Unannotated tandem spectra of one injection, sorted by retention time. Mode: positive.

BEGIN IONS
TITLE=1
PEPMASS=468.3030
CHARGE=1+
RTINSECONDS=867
450.298 100
184.090 27
104.115 12
451.130 7
END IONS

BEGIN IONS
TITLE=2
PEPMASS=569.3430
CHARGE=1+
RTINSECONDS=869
511.278 100
510.274 18
531.229 14
513.219 12
475.164 7
457.157 6
375.152 6
393.082 5
337.019 5
121.063 4
133.084 4
431.217 3
END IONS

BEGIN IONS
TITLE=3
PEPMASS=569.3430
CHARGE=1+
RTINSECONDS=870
511.331 100
513.290 26
510.402 21
560.755 21
393.110 11
449.235 9
551.245 8
552.376 6
557.695 4
514.283 4
472.387 3
END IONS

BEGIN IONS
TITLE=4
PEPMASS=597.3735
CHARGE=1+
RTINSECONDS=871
541.232 100
587.482 27
333.190 25
554.290 23
570.487 23
579.320 19
369.349 13
542.359 12
571.834 11
313.267 10
228.998 10
449.400 4
END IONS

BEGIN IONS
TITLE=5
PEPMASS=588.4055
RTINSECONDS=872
102.090 100
100.111 94
101.114 36
102.126 5
END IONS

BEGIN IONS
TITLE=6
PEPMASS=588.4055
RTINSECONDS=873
571.393 100
530.450 54
570.393 48
487.353 25
547.401 24
529.279 20
579.597 19
488.477 19
532.164 18
489.305 17
526.329 15
542.558 12
553.430 12
528.260 11
577.104 10
569.690 10
548.337 9
525.080 9
533.115 8
500.494 7
399.195 7
459.341 7
END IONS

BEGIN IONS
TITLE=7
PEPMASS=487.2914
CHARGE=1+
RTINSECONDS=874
375.167 100
319.105 20
431.228 15
END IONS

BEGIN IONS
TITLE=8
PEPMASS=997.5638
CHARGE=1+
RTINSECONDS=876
510.275 100
509.272 56
511.279 56
431.219 4
927.647 4
637.357 3
END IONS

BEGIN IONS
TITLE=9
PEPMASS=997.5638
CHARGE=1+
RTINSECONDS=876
510.321 100
511.330 63
509.417 50
941.633 6
979.104 4
940.658 4
END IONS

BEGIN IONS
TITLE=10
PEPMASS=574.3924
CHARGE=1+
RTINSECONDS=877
487.303 100
556.405 14
431.311 12
557.400 10
389.292 7
488.312 4
514.206 4
530.214 4
539.468 3
481.670 3
466.665 3
END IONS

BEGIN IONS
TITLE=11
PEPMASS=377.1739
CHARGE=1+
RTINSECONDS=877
321.111 100
265.049 80
264.046 61
320.108 35
377.173 34
263.043 17
END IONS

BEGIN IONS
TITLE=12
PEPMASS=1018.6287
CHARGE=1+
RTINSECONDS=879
531.253 100
532.256 92
692.245 4
END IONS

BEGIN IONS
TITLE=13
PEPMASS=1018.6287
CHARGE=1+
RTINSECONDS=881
532.291 100
531.248 83
692.259 6
915.508 4
981.352 3
END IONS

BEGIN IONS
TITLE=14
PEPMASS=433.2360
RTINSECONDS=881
98.983 100
210.947 32
377.173 26
208.950 24
376.171 8
320.915 6
212.944 6
322.912 5
321.111 4
377.086 4
320.108 4
244.994 4
END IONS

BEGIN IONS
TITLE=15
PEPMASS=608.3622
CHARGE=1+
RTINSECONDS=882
122.080 100
550.212 51
133.084 22
568.224 18
549.206 14
319.088 8
493.141 6
309.273 6
535.193 6
315.828 6
333.845 5
276.784 5
430.296 5
430.255 5
304.064 5
94.092 4
END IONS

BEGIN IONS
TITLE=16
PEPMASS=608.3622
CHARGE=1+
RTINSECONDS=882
551.412 100
550.287 86
552.339 68
549.300 60
553.274 45
591.385 24
548.224 23
545.256 23
506.108 20
398.356 16
565.263 16
556.437 16
418.193 15
577.119 11
593.394 10
203.208 9
566.176 8
205.089 8
573.372 7
150.082 6
266.262 6
186.839 5
END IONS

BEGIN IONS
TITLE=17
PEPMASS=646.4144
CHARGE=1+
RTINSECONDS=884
586.356 100
548.771 60
637.110 32
466.214 28
416.208 28
590.356 27
611.365 25
451.417 23
467.277 20
518.842 19
227.083 16
559.536 16
602.604 14
533.252 14
616.519 11
631.682 8
455.348 8
END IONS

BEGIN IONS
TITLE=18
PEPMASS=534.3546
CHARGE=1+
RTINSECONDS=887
433.235 100
377.173 87
376.170 74
432.231 49
489.296 45
375.167 17
195.000 10
488.293 7
534.355 7
431.228 5
340.288 4
320.112 4
321.115 3
END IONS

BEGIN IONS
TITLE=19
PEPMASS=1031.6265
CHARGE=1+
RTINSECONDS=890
975.429 100
976.434 44
919.364 39
920.363 15
531.258 7
863.307 6
986.835 5
974.444 5
563.208 5
774.560 4
314.982 4
752.931 4
261.203 4
738.355 4
828.016 4
400.491 4
603.089 4
106.889 4
547.153 4
378.667 4
380.107 4
91.988 3
END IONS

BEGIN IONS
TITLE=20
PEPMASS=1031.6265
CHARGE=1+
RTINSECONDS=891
975.588 100
976.531 57
974.528 48
1013.756 30
919.433 12
1014.793 11
544.326 7
973.613 5
1004.736 5
527.998 4
989.405 4
970.816 4
918.457 4
996.407 4
529.143 3
957.581 3
509.457 3
END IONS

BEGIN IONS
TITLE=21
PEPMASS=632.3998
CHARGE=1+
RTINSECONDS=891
128.105 100
146.116 24
547.232 14
572.181 12
561.225 8
532.251 7
531.255 7
573.184 6
133.084 6
188.904 6
221.962 6
156.158 5
168.927 5
239.899 5
236.121 4
121.864 4
461.127 4
END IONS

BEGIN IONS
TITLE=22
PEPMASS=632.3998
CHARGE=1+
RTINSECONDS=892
614.371 100
615.536 38
572.260 25
547.335 20
146.085 20
574.445 15
543.202 8
586.226 7
545.401 7
589.374 6
623.624 6
577.195 5
573.303 5
443.357 4
578.280 4
560.388 4
544.085 4
417.352 4
575.454 4
349.277 4
341.341 4
293.199 3
END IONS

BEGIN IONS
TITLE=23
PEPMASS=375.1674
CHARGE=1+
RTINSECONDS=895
319.105 100
375.167 56
263.043 47
END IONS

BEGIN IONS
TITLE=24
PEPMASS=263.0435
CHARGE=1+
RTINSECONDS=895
245.246 100
136.994 14
151.193 11
184.191 4
217.210 4
120.987 3
193.141 3
END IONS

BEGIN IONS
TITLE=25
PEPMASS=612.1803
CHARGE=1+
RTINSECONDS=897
279.110 100
539.091 52
357.063 47
223.048 43
355.064 36
595.153 35
335.173 24
271.202 22
356.066 16
483.025 14
565.147 14
215.141 13
221.082 11
556.164 9
149.042 9
431.220 9
285.008 8
571.190 8
287.003 7
281.050 7
407.003 7
589.202 7
END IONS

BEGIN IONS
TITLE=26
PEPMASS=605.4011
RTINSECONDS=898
95.084 100
265.250 85
109.100 85
97.100 62
135.115 54
123.115 46
563.216 45
121.100 41
111.116 35
549.164 26
247.238 24
149.131 24
267.264 22
376.160 22
289.248 20
151.146 20
118.085 17
319.084 15
155.008 13
509.262 13
137.131 12
382.006 11
END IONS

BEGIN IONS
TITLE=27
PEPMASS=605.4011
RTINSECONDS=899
547.346 100
546.435 24
562.324 13
545.452 8
265.309 8
587.424 8
549.287 7
363.259 6
509.402 5
531.494 4
529.331 4
570.502 4
563.601 3
END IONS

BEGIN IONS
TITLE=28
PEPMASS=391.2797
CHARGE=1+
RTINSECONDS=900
373.274 100
303.152 29
169.121 25
348.391 23
232.203 19
355.430 11
265.282 8
313.133 7
370.969 6
END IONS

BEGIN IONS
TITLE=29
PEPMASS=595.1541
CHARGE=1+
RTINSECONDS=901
539.147 100
335.099 33
565.149 31
279.042 14
483.152 14
566.235 9
271.181 8
407.092 7
389.030 6
449.398 5
509.286 5
577.469 5
576.740 5
540.031 5
215.134 4
223.037 3
243.113 3
END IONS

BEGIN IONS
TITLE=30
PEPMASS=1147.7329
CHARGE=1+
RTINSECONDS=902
1130.163 100
1112.433 78
1138.712 76
548.351 68
1113.213 56
1104.192 55
888.951 46
714.594 37
675.453 35
550.386 31
661.422 31
1118.377 29
1071.451 29
799.010 27
955.090 24
333.367 23
712.318 22
433.712 22
1122.378 22
846.681 22
1089.589 21
1131.439 21
END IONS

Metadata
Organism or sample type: Homo sapiens
Mass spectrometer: LTQ Orbitrap Velos
Strain: Calu-3
Material: cultured lung cells, lipid extract
Extract: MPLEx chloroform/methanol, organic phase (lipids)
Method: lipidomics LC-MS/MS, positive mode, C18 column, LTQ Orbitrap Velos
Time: 24 h
Treatment: mock infection
Title: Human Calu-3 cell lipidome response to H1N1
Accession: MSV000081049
